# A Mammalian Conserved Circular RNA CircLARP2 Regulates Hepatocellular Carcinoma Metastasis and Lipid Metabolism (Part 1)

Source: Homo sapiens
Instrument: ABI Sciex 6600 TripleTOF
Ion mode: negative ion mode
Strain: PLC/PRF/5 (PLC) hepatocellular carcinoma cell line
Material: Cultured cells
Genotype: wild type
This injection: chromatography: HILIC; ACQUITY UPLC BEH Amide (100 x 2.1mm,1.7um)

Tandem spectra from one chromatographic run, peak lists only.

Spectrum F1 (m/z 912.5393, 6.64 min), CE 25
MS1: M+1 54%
84.874   129; 112.985   126; 193.151   101; 209.992   105; 215.053   276; 912.543   1000

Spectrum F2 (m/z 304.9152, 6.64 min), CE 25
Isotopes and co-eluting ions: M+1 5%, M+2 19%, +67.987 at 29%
146.961   163; 174.956   1000; 214.194   14; 248.924   12; 304.915   35

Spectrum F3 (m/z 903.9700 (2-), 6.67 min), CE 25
87.008   516; 112.985   209; 217.697   176; 223.544   182; 290.090   902; 324.488   167; 857.372   199; 903.970   1000; 1126.547   182; 1281.940   220

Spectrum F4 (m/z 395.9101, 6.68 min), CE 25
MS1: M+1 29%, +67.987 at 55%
75.306   90; 76.705   100; 84.565   100; 92.812   101; 117.485   100; 174.955   155; 191.947   1000; 208.016   92; 210.328   111

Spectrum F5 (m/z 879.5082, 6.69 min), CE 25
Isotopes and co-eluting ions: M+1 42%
106.062   286; 143.851   367; 216.128   371; 241.013   497; 253.219   345; 348.917   302; 715.193   382; 879.514   1000

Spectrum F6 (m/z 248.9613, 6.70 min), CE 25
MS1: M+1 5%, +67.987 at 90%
112.985   1000; 180.912   94; 180.924   42; 180.973   23

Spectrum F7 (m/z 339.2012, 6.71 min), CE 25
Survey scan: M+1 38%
186.929   79; 214.275   69; 276.321   59; 301.907   65; 314.002   55; 335.397   59; 339.201   1000

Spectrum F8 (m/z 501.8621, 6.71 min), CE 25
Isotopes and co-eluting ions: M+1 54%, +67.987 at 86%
76.353   198; 100.015   192; 174.956   1000; 214.070   416; 311.430   218

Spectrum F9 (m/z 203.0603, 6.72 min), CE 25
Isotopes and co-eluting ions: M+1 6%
114.938   102; 115.920   20; 118.966   110; 146.960   20; 156.999   46; 158.998   52; 161.013   1000; 175.065   19; 201.044   25; 203.060   257

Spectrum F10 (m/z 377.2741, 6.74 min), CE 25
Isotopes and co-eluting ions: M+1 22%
89.023   239; 104.953   1000; 112.984   279; 301.903   453

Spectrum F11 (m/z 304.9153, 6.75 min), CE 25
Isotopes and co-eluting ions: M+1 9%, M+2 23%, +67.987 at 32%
146.961   168; 174.956   1000; 276.920   11; 304.915   41

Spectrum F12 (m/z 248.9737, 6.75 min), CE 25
112.985   1000; 136.909   11; 154.974   11; 180.909   117; 180.924   33; 180.973   18; 248.974   888

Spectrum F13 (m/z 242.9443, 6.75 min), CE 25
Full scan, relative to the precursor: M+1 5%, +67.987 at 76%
146.961   252; 148.956   17; 174.956   1000

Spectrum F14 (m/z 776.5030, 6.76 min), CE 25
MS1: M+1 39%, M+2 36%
79.055   88; 139.165   93; 253.219   122; 255.235   139; 301.898   162; 639.877   93; 776.502   1000

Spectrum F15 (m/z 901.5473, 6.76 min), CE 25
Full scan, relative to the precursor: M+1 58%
107.934   333; 129.977   342; 152.994   434; 217.965   384; 241.012   378; 319.228   424; 489.450   312; 901.547   1000

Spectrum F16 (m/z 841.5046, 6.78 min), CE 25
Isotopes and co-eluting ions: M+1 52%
77.026   285; 111.096   289; 112.985   300; 303.235   882; 327.235   581; 529.401   282; 750.244   323; 841.512   1000

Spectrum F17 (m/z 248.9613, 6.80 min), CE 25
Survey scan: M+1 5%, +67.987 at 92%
112.985   1000; 154.973   10; 180.912   80; 180.924   45; 180.973   29; 215.209   14

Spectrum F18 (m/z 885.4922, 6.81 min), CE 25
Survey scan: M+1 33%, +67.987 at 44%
112.985   181; 215.829   401; 279.234   1000; 327.232   538; 449.868   198; 530.589   194; 817.504   830

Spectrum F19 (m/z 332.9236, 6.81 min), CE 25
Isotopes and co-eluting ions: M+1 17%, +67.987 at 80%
112.985   1000; 145.984   52; 174.956   75; 180.973   86; 265.148   172; 286.962   58

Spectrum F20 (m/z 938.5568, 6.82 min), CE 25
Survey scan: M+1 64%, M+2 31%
158.975   90; 170.091   86; 250.140   98; 274.320   100; 440.142   109; 465.247   99; 511.760   117; 938.556   1000

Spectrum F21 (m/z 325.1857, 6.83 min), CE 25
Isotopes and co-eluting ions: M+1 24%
126.905   52; 144.904   48; 146.960   74; 174.957   103; 188.931   40; 189.009   243; 189.025   45; 254.789   43; 279.858   71; 325.184   1000

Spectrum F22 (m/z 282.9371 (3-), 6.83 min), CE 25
146.961   1000; 146.983   330; 152.978   215; 214.949   442; 217.150   206; 221.055   176; 236.931   174; 286.738   171; 433.168   186; 496.911   190

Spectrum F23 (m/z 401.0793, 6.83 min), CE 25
94.914   123; 112.985   1000; 180.973   207; 215.103   275; 262.322   112; 264.877   137; 264.941   201; 313.098   234; 331.111   407; 357.092   307

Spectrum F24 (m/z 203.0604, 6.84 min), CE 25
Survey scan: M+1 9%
114.938   70; 115.920   23; 118.965   85; 132.163   15; 156.999   64; 158.997   41; 160.893   19; 161.013   1000; 201.045   32; 203.060   292

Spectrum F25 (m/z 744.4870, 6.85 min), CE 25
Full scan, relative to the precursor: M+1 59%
214.005   611; 214.028   468; 249.187   855; 253.218   1000; 254.220   359; 279.235   392; 280.237   349; 281.248   392; 635.846   284

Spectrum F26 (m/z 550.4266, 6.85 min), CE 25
86.874   52; 94.081   54; 103.984   56; 146.166   56; 246.774   62; 277.059   58; 278.917   592; 346.902   112; 523.097   63; 550.426   1000

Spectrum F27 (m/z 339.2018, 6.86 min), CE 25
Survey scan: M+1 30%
158.928   85; 184.050   62; 202.964   88; 339.201   1000

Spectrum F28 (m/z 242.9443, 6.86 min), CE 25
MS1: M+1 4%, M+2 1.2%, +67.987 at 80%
146.961   285; 148.956   16; 174.956   1000

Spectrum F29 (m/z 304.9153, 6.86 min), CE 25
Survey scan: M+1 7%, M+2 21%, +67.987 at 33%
146.961   170; 174.956   1000; 248.925   13; 276.921   13; 304.916   37

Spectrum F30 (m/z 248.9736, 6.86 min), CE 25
112.985   1000; 136.910   13; 154.973   14; 180.909   104; 180.923   30; 180.973   28; 248.974   917
